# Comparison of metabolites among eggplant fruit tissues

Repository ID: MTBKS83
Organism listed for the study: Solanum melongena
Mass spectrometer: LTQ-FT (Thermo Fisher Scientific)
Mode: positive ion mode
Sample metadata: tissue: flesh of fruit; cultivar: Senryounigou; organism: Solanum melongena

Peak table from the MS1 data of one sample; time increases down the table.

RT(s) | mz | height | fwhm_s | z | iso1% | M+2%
1082 | 985.309 | 1.4e3 | 19 | - | - | -
1082 | 810.895 | 9.9e2 | 29 | 2 | 54 | -
1085 | 708.166 | 8.0e2 | 14 | - | - | -
1088 | 707.202 | 2.3e3 | 20 | - | - | -
1088 | 724.229 | 2.1e3 | 17 | - | - | -
1088 | 724.174 | 2.0e3 | 20 | - | - | -
1088 | 707.219 | 1.2e3 | 20 | - | - | -
1088 | 376.053 | 6.6e2 | 29 | - | - | -
1090 | 198.185 | 1.3e3 | 22 | - | - | -
1090 | 708.221 | 1.1e3 | 14 | - | - | -
1090 | 249.207 | 1.0e3 | 17 | - | - | -
1090 | 810.392 | 9.9e2 | 43 | 1 | 54 | -
1090 | 392.287 | 9.1e2 | 56 | - | - | -
1090 | 391.296 | 6.1e2 | 33 | - | - | -
1090 | 1118.553 | 5.8e2 | 33 | - | - | -
1090 | 379.033 | 4.2e2 | 28 | - | - | -
1093 | 707.133 | 2.7e3 | 20 | - | - | -
1093 | 724.157 | 1.2e3 | 14 | - | - | -
1093 | 353.583 | 9.3e2 | 20 | - | - | -
1096 | 725.232 | 6.9e2 | 17 | - | - | -
1096 | 609.319 | 6.8e2 | 22 | - | - | -
1096 | 1123.733 | 4.1e2 | 25 | - | - | -
1099 | 372.129 | 2.6e3 | 14 | - | - | -
1105 | 378.016 | 1.4e3 | 34 | - | - | -
1105 | 828.995 | 1.2e3 | 55 | - | - | -
1105 | 541.282 | 1.0e3 | 36 | - | - | -
1105 | 551.832 | 3.6e2 | 14 | - | - | -
1108 | 441.111 | 2.5e3 | 11 | - | - | -
1108 | 441.117 | 2.4e3 | 11 | - | - | -
1108 | 441.090 | 1.7e3 | 11 | - | - | -
1108 | 458.116 | 1.3e3 | 11 | - | - | -
1108 | 1123.704 | 9.0e2 | 71 | - | - | -
1108 | 626.279 | 6.4e2 | 53 | - | - | -
1108 | 442.100 | 5.3e2 | 11 | - | - | -
1110 | 391.274 | 7.2e2 | 103 | - | - | -
1113 | 691.331 | 1.0e3 | 48 | - | - | -
1113 | 1103.751 | 7.4e2 | 39 | - | - | -
1116 | 378.016 | 1.3e3 | 17 | - | - | -
1119 | 235.177 | 2.1e3 | 68 | - | - | -
1119 | 705.166 | 1.3e3 | 11 | - | - | -
1119 | 1139.612 | 8.5e2 | 47 | 1 | 72 | -
1119 | 391.269 | 4.2e2 | 28 | - | - | -
1121 | 829.396 | 2.1e3 | 17 | - | - | -
1121 | 266.232 | 1.7e3 | 52 | - | - | -
1121 | 1118.645 | 9.1e2 | 36 | - | - | -
1121 | 308.001 | 6.7e2 | 28 | - | - | -
1121 | 379.046 | 6.4e2 | 38 | - | - | -
1121 | 810.483 | 6.1e2 | 49 | - | - | -
1121 | 811.945 | 5.7e2 | 16 | - | - | -
1124 | 385.119 | 1.7e3 | 11 | - | - | -
1124 | 304.641 | 9.0e2 | 71 | - | - | -
1124 | 1102.580 | 6.0e2 | 69 | - | - | -
1124 | 609.320 | 5.7e2 | 29 | - | - | -
1124 | 376.053 | 4.7e2 | 29 | - | - | -
1127 | 198.185 | 1.3e3 | 45 | - | - | -
1127 | 224.186 | 1.0e3 | 74 | - | - | -
1130 | 188.016 | 7.8e2 | 56 | - | - | -
1130 | 810.984 | 7.0e2 | 30 | - | - | -
1130 | 189.015 | 4.9e2 | 14 | - | - | -
1132 | 1119.695 | 1.6e3 | 58 | - | - | -
1132 | 1147.762 | 1.2e3 | 32 | - | - | -
1132 | 405.203 | 5.7e2 | 30 | - | - | -
1132 | 1119.629 | 5.0e2 | 24 | - | - | -
1135 | 378.015 | 1.5e3 | 21 | - | - | -
1135 | 1119.778 | 1.2e3 | 60 | - | - | -
1135 | 391.291 | 6.5e2 | 14 | - | - | -
1138 | 377.032 | 7.8e2 | 21 | - | - | -
1138 | 391.295 | 6.4e2 | 38 | - | - | -
1138 | 188.018 | 5.1e2 | 27 | - | - | -
1140 | 376.019 | 1.6e3 | 71 | - | - | -
1140 | 810.393 | 1.3e3 | 59 | 2 | 74 | -
1140 | 1104.708 | 8.2e2 | 62 | - | - | -
1140 | 376.058 | 5.5e2 | 19 | - | - | -
1143 | 1069.742 | 1.4e3 | 13 | - | - | -
1143 | 266.233 | 1.4e3 | 32 | - | - | -
1143 | 267.236 | 7.0e2 | 16 | - | - | -
1143 | 1120.783 | 6.2e2 | 18 | - | - | -
1143 | 811.353 | 5.7e2 | 54 | - | - | -
1148 | 441.103 | 1.9e3 | 8 | - | - | -
1148 | 1118.553 | 6.0e2 | 45 | - | - | -
1151 | 1118.771 | 1.6e3 | 15 | - | - | -
1151 | 266.227 | 6.1e2 | 72 | - | - | -
1153 | 691.164 | 1.7e3 | 13 | - | - | -
1153 | 707.148 | 1.3e3 | 13 | - | - | -
1153 | 707.192 | 1.1e3 | 16 | - | - | -
1153 | 324.207 | 1.0e3 | 154 | - | - | -
1153 | 707.133 | 8.8e2 | 19 | - | - | -
1153 | 610.246 | 8.7e2 | 83 | - | - | -
1153 | 249.207 | 7.4e2 | 21 | - | - | -
1156 | 540.612 | 2.7e3 | 24 | - | - | -
1156 | 378.016 | 1.5e3 | 24 | - | - | -
1156 | 810.326 | 1.2e3 | 51 | - | - | -
1156 | 392.286 | 9.0e2 | 37 | - | - | -
1158 | 1102.619 | 1.0e3 | 78 | - | - | -
1158 | 610.270 | 8.2e2 | 71 | - | - | -
1161 | 189.015 | 6.6e2 | 14 | - | - | -
1164 | 378.050 | 8.0e2 | 86 | - | - | -
1164 | 609.319 | 7.6e2 | 18 | - | - | -
1164 | 377.043 | 7.5e2 | 14 | - | - | -
1169 | 198.186 | 1.1e3 | 11 | - | - | -
1169 | 339.115 | 1.1e3 | 13 | - | - | -
1172 | 339.112 | 1.6e3 | 8 | - | - | -
1175 | 376.019 | 1.6e3 | 29 | - | - | -
1175 | 392.289 | 9.1e2 | 24 | - | - | -
1175 | 377.032 | 8.5e2 | 31 | - | - | -
1175 | 380.042 | 8.2e2 | 118 | - | - | -
1177 | 266.232 | 2.2e3 | 26 | - | - | -
1177 | 551.854 | 1.7e3 | 138 | - | - | -
1177 | 382.030 | 1.0e3 | 29 | - | - | -
1177 | 1118.644 | 9.0e2 | 26 | - | - | -
1177 | 1140.701 | 6.9e2 | 13 | - | - | -
1177 | 377.048 | 4.7e2 | 21 | - | - | -
1179 | 626.280 | 8.8e2 | 37 | - | - | -
1179 | 1118.854 | 8.5e2 | 26 | - | - | -
1179 | 405.456 | 6.1e2 | 24 | - | - | -
1182 | 541.281 | 1.3e3 | 37 | - | - | -
1182 | 294.264 | 1.3e3 | 35 | - | - | -
1182 | 304.643 | 5.8e2 | 15 | - | - | -
1185 | 249.206 | 1.6e3 | 39 | - | - | -
1185 | 1133.746 | 8.0e2 | 18 | - | - | -
1185 | 1139.742 | 5.7e2 | 10 | - | - | -
1193 | 980.932 | 2.5e3 | 7 | - | - | -
1193 | 1102.615 | 1.1e3 | 55 | - | - | -
1193 | 612.209 | 9.0e2 | 68 | - | - | -
1193 | 391.274 | 7.8e2 | 103 | - | - | -
1195 | 785.680 | 1.7e3 | 10 | - | - | -
1195 | 391.292 | 7.2e2 | 78 | - | - | -
1195 | 559.342 | 6.8e2 | 30 | - | - | -
1195 | 379.046 | 6.7e2 | 17 | - | - | -
1198 | 611.287 | 1.0e3 | 116 | - | - | -
1200 | 811.355 | 1.1e3 | 20 | - | - | -
1203 | 184.557 | 2.7e3 | 10 | - | - | -
1203 | 707.149 | 1.5e3 | 17 | - | - | -
1203 | 386.155 | 1.2e3 | 12 | - | - | -
1203 | 1494.482 | 1.2e3 | 30 | - | - | -
1203 | 1119.633 | 7.8e2 | 31 | - | - | -
1203 | 625.265 | 6.8e2 | 17 | - | - | -
1205 | 376.019 | 1.7e3 | 28 | - | - | -
1210 | 198.185 | 1.5e3 | 20 | - | - | -
1210 | 625.251 | 6.8e2 | 73 | - | - | -
1215 | 1141.660 | 2.1e3 | 18 | - | - | -
1215 | 378.016 | 1.7e3 | 37 | - | - | -
1215 | 610.246 | 7.3e2 | 19 | - | - | -
1215 | 391.295 | 5.9e2 | 50 | - | - | -
1218 | 378.006 | 5.7e2 | 56 | - | - | -
1218 | 1119.604 | 5.6e2 | 19 | - | - | -
1218 | 236.179 | 5.0e2 | 41 | - | - | -
1220 | 811.463 | 7.0e2 | 26 | - | - | -
1220 | 1120.829 | 4.8e2 | 25 | - | - | -
1223 | 720.178 | 2.4e3 | 14 | - | - | -
1223 | 810.896 | 1.4e3 | 73 | 2 | 60 | -
1223 | 511.088 | 1.4e3 | 14 | - | - | -
1223 | 198.185 | 1.3e3 | 30 | - | - | -
1223 | 376.059 | 4.9e2 | 38 | - | - | -
1229 | 541.282 | 2.3e3 | 17 | - | - | -
1229 | 611.288 | 1.1e3 | 27 | - | - | -
1229 | 377.044 | 8.8e2 | 35 | - | - | -
1229 | 380.012 | 6.8e2 | 22 | - | - | -
1229 | 405.454 | 4.3e2 | 24 | - | - | -
1232 | 721.199 | 1.8e3 | 14 | - | - | -
1234 | 1121.733 | 8.8e2 | 32 | - | - | -
1234 | 1140.748 | 7.4e2 | 38 | - | - | -
1234 | 1140.704 | 6.3e2 | 25 | - | - | -
1234 | 810.983 | 6.1e2 | 92 | - | - | -
1234 | 188.014 | 5.6e2 | 22 | - | - | -
1237 | 235.177 | 1.8e3 | 59 | - | - | -
1237 | 378.016 | 1.8e3 | 16 | - | - | -
1237 | 376.019 | 1.5e3 | 11 | - | - | -
1237 | 1123.512 | 7.3e2 | 27 | - | - | -
1237 | 469.337 | 5.2e2 | 35 | - | - | -
1237 | 1124.782 | 5.1e2 | 27 | - | - | -
1239 | 381.036 | 1.7e3 | 60 | - | - | -
1239 | 379.032 | 7.3e2 | 46 | - | - | -
1239 | 266.225 | 6.1e2 | 69 | - | - | -
1239 | 266.228 | 5.6e2 | 22 | - | - | -
1242 | 609.229 | 1.6e3 | 97 | - | - | -
1242 | 810.897 | 1.4e3 | 19 | - | - | -
1242 | 405.208 | 5.7e2 | 22 | - | - | -
1245 | 811.330 | 7.6e2 | 27 | - | - | -
1248 | 1139.700 | 9.5e2 | 137 | - | - | -
1248 | 559.844 | 5.9e2 | 19 | - | - | -
1248 | 610.322 | 5.6e2 | 32 | - | - | -
1253 | 1147.760 | 1.7e3 | 85 | - | - | -
1253 | 224.186 | 1.2e3 | 29 | - | - | -
1253 | 324.207 | 9.7e2 | 63 | - | - | -
1253 | 1139.568 | 6.7e2 | 38 | - | - | -
1256 | 609.216 | 8.3e2 | 29 | - | - | -
1256 | 391.296 | 5.5e2 | 29 | - | - | -
1256 | 380.014 | 5.4e2 | 16 | - | - | -
1258 | 266.234 | 1.7e3 | 11 | - | - | -
1258 | 1119.776 | 1.7e3 | 87 | - | - | -
1258 | 1139.742 | 8.3e2 | 72 | - | - | -
1258 | 810.307 | 4.9e2 | 21 | - | - | -
1261 | 376.019 | 1.9e3 | 27 | - | - | -
1261 | 559.353 | 7.1e2 | 58 | - | - | -
1261 | 1123.554 | 7.1e2 | 32 | - | - | -
1264 | 189.015 | 6.7e2 | 69 | - | - | -
1266 | 236.184 | 1.9e3 | 62 | - | - | -
1266 | 1124.708 | 1.3e3 | 38 | - | - | -
1266 | 405.448 | 9.1e2 | 26 | - | - | -
1266 | 559.342 | 9.0e2 | 27 | - | - | -
1270 | 810.851 | 1.2e3 | 106 | - | - | -
1270 | 610.246 | 9.5e2 | 30 | - | - | -
1270 | 612.209 | 8.8e2 | 49 | - | - | -
1270 | 380.047 | 6.9e2 | 26 | - | - | -
1270 | 610.213 | 6.1e2 | 24 | - | - | -
1272 | 376.019 | 2.3e3 | 15 | - | - | -
1272 | 1132.742 | 1.4e3 | 98 | - | - | -
1272 | 377.043 | 1.1e3 | 31 | - | - | -
1272 | 1119.554 | 7.4e2 | 62 | - | - | -
1272 | 379.029 | 7.4e2 | 94 | - | - | -
1272 | 810.743 | 5.7e2 | 14 | - | - | -
1272 | 304.627 | 5.6e2 | 35 | - | - | -
1275 | 469.354 | 2.3e3 | 82 | - | - | -
1275 | 378.016 | 2.1e3 | 61 | - | - | -
1275 | 1077.206 | 1.7e3 | 18 | - | - | -
1275 | 810.394 | 1.6e3 | 92 | 2 | 96 | -
1275 | 1154.010 | 1.3e3 | 10 | - | - | -
1275 | 405.197 | 1.1e3 | 110 | - | - | -
1275 | 391.291 | 8.6e2 | 53 | - | - | -
1275 | 236.179 | 8.6e2 | 37 | - | - | -
1275 | 540.627 | 7.0e2 | 16 | - | - | -
1275 | 810.483 | 6.8e2 | 16 | - | - | -
1277 | 1009.946 | 2.5e3 | 18 | - | - | -
1277 | 1153.865 | 1.9e3 | 13 | - | - | -
1277 | 609.243 | 1.4e3 | 117 | - | - | -
1277 | 552.355 | 1.4e3 | 72 | - | - | -
1277 | 1118.856 | 1.0e3 | 48 | - | - | -
1277 | 1148.761 | 9.8e2 | 15 | - | - | -
1277 | 1120.785 | 7.5e2 | 59 | - | - | -
1280 | 1076.941 | 1.9e3 | 18 | - | - | -
1280 | 811.006 | 6.9e2 | 29 | - | - | -
1280 | 379.045 | 6.4e2 | 83 | - | - | -
1280 | 1132.700 | 4.8e2 | 15 | - | - | -
1282 | 609.267 | 2.1e3 | 224 | 1 | 41 | -
1282 | 266.232 | 2.0e3 | 122 | - | - | -
1282 | 236.184 | 1.9e3 | 34 | - | - | -
1282 | 1009.885 | 1.8e3 | 15 | - | - | -
1282 | 378.010 | 5.9e2 | 37 | - | - | -
1285 | 540.946 | 2.7e3 | 23 | - | - | -
1285 | 1118.599 | 9.8e2 | 112 | - | - | -
1285 | 189.015 | 8.2e2 | 41 | - | - | -
1287 | 1102.750 | 1.7e3 | 56 | - | - | -
1290 | 1146.757 | 2.7e3 | 114 | - | - | -
1290 | 304.648 | 7.9e2 | 67 | - | - | -
1290 | 810.789 | 6.8e2 | 32 | - | - | -
1290 | 811.329 | 6.4e2 | 17 | - | - | -
1292 | 294.264 | 1.2e3 | 104 | - | - | -
1292 | 1123.738 | 6.3e2 | 18 | - | - | -
1295 | 811.463 | 9.0e2 | 74 | - | - | -
1295 | 405.203 | 8.7e2 | 60 | - | - | -
1298 | 611.288 | 1.3e3 | 51 | - | - | -
1300 | 451.160 | 2.3e3 | 12 | - | - | -
1300 | 376.019 | 2.0e3 | 50 | - | - | -
1300 | 1102.540 | 9.9e2 | 46 | - | - | -
1300 | 380.027 | 7.0e2 | 42 | - | - | -
1302 | 810.828 | 1.1e3 | 101 | - | - | -
1302 | 378.050 | 1.1e3 | 29 | - | - | -
1302 | 1118.553 | 9.8e2 | 32 | - | - | -
1302 | 376.053 | 9.3e2 | 53 | - | - | -
1302 | 405.448 | 8.8e2 | 9 | - | - | -
1302 | 551.375 | 6.4e2 | 27 | - | - | -
1304 | 626.280 | 1.0e3 | 58 | - | - | -
1304 | 1102.632 | 8.6e2 | 19 | - | - | -
1304 | 1103.751 | 7.7e2 | 43 | - | - | -
1304 | 609.205 | 7.2e2 | 15 | - | - | -
1306 | 304.634 | 1.6e3 | 248 | - | - | -
1306 | 470.358 | 1.0e3 | 27 | - | - | -
1306 | 236.186 | 6.4e2 | 19 | - | - | -
1309 | 1133.745 | 1.3e3 | 97 | - | - | -
1309 | 1123.510 | 6.9e2 | 22 | - | - | -
1312 | 1102.788 | 1.2e3 | 149 | - | - | -
1312 | 377.032 | 8.5e2 | 37 | - | - | -
1314 | 1124.709 | 1.5e3 | 27 | - | - | -
1317 | 1118.771 | 2.3e3 | 23 | - | - | -
1317 | 378.016 | 1.7e3 | 18 | - | - | -
1317 | 810.962 | 1.7e3 | 114 | - | - | -
1317 | 380.038 | 1.4e3 | 216 | - | - | -
1317 | 610.313 | 1.2e3 | 10 | - | - | -
1317 | 377.043 | 9.3e2 | 13 | - | - | -
1317 | 1123.731 | 7.2e2 | 15 | - | - | -
1319 | 609.267 | 2.1e3 | 64 | - | - | -
1319 | 1118.641 | 1.8e3 | 51 | - | - | -
1319 | 810.350 | 1.4e3 | 94 | - | - | -
1319 | 1101.824 | 9.9e2 | 134 | - | - | -
1319 | 189.015 | 9.1e2 | 10 | - | - | -
1322 | 609.229 | 1.7e3 | 47 | - | - | -
1324 | 568.325 | 2.7e3 | 18 | - | - | -
1324 | 517.122 | 2.3e3 | 13 | - | - | -
1324 | 376.032 | 1.8e3 | 144 | - | - | -
1329 | 249.206 | 2.0e3 | 22 | - | - | -
1329 | 304.640 | 1.7e3 | 27 | - | - | -
1329 | 1139.615 | 1.5e3 | 37 | - | - | -
1329 | 811.444 | 1.5e3 | 40 | - | - | -
1329 | 382.029 | 9.9e2 | 25 | - | - | -
1329 | 568.302 | 8.3e2 | 18 | - | - | -
1331 | 540.947 | 2.6e3 | 74 | - | - | -
1331 | 359.758 | 1.9e3 | 8 | - | - | -
1331 | 1101.577 | 1.5e3 | 56 | - | - | -
1331 | 1139.743 | 1.2e3 | 47 | - | - | -
1331 | 610.299 | 1.0e3 | 61 | - | - | -
1332 | 722.466 | 2.7e3 | 13 | - | - | -
1332 | 551.854 | 2.3e3 | 39 | - | - | -
1332 | 1101.616 | 2.0e3 | 95 | - | - | -
1332 | 380.022 | 1.5e3 | 88 | - | - | -
1332 | 198.185 | 1.4e3 | 27 | - | - | -
1332 | 1101.535 | 1.3e3 | 36 | - | - | -
1332 | 379.043 | 1.1e3 | 19 | - | - | -
1334 | 1125.680 | 1.8e3 | 22 | - | - | -
1334 | 1104.709 | 1.6e3 | 63 | - | - | -
1337 | 405.198 | 1.1e3 | 17 | - | - | -
1339 | 1101.785 | 1.9e3 | 12 | - | - | -
1339 | 376.032 | 1.4e3 | 9 | - | - | -
1339 | 609.242 | 1.2e3 | 17 | - | - | -
1341 | 1102.619 | 1.2e3 | 34 | - | - | -
1344 | 1119.781 | 1.7e3 | 14 | - | - | -
1344 | 811.329 | 7.7e2 | 12 | - | - | -
1346 | 378.025 | 2.5e3 | 545 | - | - | -
1349 | 1146.755 | 2.8e3 | 17 | - | - | -
1349 | 469.354 | 2.5e3 | 20 | - | - | -
1349 | 376.024 | 1.9e3 | 274 | - | - | -
1349 | 1133.744 | 1.7e3 | 12 | - | - | -
1349 | 380.039 | 1.6e3 | 29 | - | - | -
1351 | 1047.363 | 2.4e3 | 9 | - | - | -
1353 | 304.640 | 1.4e3 | 23 | - | - | -
1355 | 810.873 | 2.7e3 | 289 | - | - | -
1355 | 434.203 | 2.7e3 | 7 | - | - | -
1355 | 869.705 | 2.5e3 | 9 | - | - | -
1355 | 1102.752 | 1.7e3 | 27 | - | - | -
1355 | 1118.599 | 1.6e3 | 36 | - | - | -
1357 | 304.634 | 2.5e3 | 21 | - | - | -
1357 | 810.394 | 1.9e3 | 51 | 2 | 104 | -
1358 | 380.039 | 1.9e3 | 53 | - | - | -
1360 | 1118.773 | 2.7e3 | 36 | - | - | -
1362 | 376.032 | 2.0e3 | 55 | - | - | -
1364 | 1118.645 | 2.4e3 | 27 | - | - | -
1364 | 376.019 | 1.9e3 | 19 | - | - | -
1364 | 381.035 | 1.7e3 | 27 | - | - | -
1364 | 1101.578 | 1.3e3 | 29 | 1 | 105 | -
1366 | 1146.756 | 2.3e3 | 92 | - | - | -
1366 | 377.041 | 2.0e3 | 14 | - | - | -
1366 | 516.288 | 1.6e3 | 17 | - | - | -
1368 | 886.489 | 2.8e3 | 11 | - | - | -
1368 | 1119.692 | 2.5e3 | 61 | - | - | -
1368 | 266.232 | 2.3e3 | 56 | - | - | -
1368 | 1032.160 | 1.9e3 | 8 | - | - | -
1368 | 1033.697 | 1.9e3 | 9 | - | - | -
1368 | 1031.074 | 1.4e3 | 11 | - | - | -
1368 | 722.380 | 1.3e3 | 19 | - | - | -
1370 | 378.039 | 2.6e3 | 14 | - | - | -
1372 | 911.419 | 2.1e3 | 10 | - | - | -
1372 | 1104.708 | 1.7e3 | 22 | - | - | -
1372 | 811.444 | 9.3e2 | 25 | - | - | -
1375 | 810.394 | 1.3e3 | 29 | - | - | -
1377 | 540.947 | 2.8e3 | 39 | - | - | -
1377 | 376.019 | 1.8e3 | 43 | - | - | -
1377 | 810.349 | 1.3e3 | 13 | - | - | -
1377 | 810.326 | 1.2e3 | 23 | 2 | 89 | -
1380 | 378.016 | 2.2e3 | 91 | - | - | -
1380 | 380.042 | 9.2e2 | 17 | - | - | -
1385 | 380.027 | 5.8e2 | 13 | - | - | -
1390 | 249.206 | 2.6e3 | 35 | - | - | -
1392 | 1147.761 | 1.4e3 | 83 | - | - | -
1392 | 391.275 | 8.8e2 | 49 | - | - | -
1393 | 304.641 | 2.2e3 | 25 | - | - | -
1393 | 810.942 | 2.0e3 | 527 | - | - | -
1393 | 954.776 | 1.7e3 | 12 | - | - | -
1393 | 224.185 | 1.3e3 | 43 | - | - | -
1393 | 405.197 | 1.1e3 | 106 | - | - | -
1393 | 266.228 | 9.0e2 | 58 | - | - | -
1395 | 266.234 | 2.8e3 | 14 | - | - | -
1395 | 609.267 | 2.3e3 | 76 | - | - | -
1395 | 551.853 | 2.1e3 | 17 | - | - | -
1405 | 1152.630 | 2.0e3 | 21 | - | - | -
1405 | 235.173 | 1.7e3 | 31 | - | - | -
1405 | 267.236 | 1.3e3 | 28 | - | - | -
1405 | 609.321 | 7.6e2 | 81 | - | - | -
1405 | 811.027 | 5.4e2 | 21 | - | - | -
1408 | 811.465 | 7.4e2 | 13 | - | - | -
1410 | 811.331 | 6.5e2 | 19 | - | - | -
1413 | 324.207 | 8.4e2 | 21 | - | - | -
1416 | 1101.784 | 2.4e3 | 767 | - | - | -
1416 | 610.297 | 1.8e3 | 24 | - | - | -
1416 | 405.203 | 9.7e2 | 49 | - | - | -
1416 | 405.448 | 9.4e2 | 24 | - | - | -
1416 | 1139.744 | 8.6e2 | 29 | - | - | -
1416 | 540.630 | 6.4e2 | 13 | - | - | -
1416 | 559.845 | 6.0e2 | 19 | - | - | -
1418 | 1119.780 | 1.8e3 | 54 | - | - | -
1418 | 224.185 | 1.3e3 | 21 | - | - | -
1418 | 1121.735 | 1.1e3 | 50 | - | - | -
1421 | 559.338 | 1.8e3 | 16 | - | - | -
1421 | 610.234 | 9.2e2 | 47 | - | - | -
1421 | 610.247 | 5.7e2 | 13 | - | - | -
1421 | 376.010 | 5.4e2 | 26 | - | - | -
1423 | 1123.703 | 1.6e3 | 24 | 1 | 85 | -
1423 | 391.292 | 7.8e2 | 63 | - | - | -
1423 | 625.250 | 7.2e2 | 16 | - | - | -
1423 | 1103.611 | 5.1e2 | 16 | - | - | -
1426 | 586.337 | 1.3e3 | 10 | - | - | -
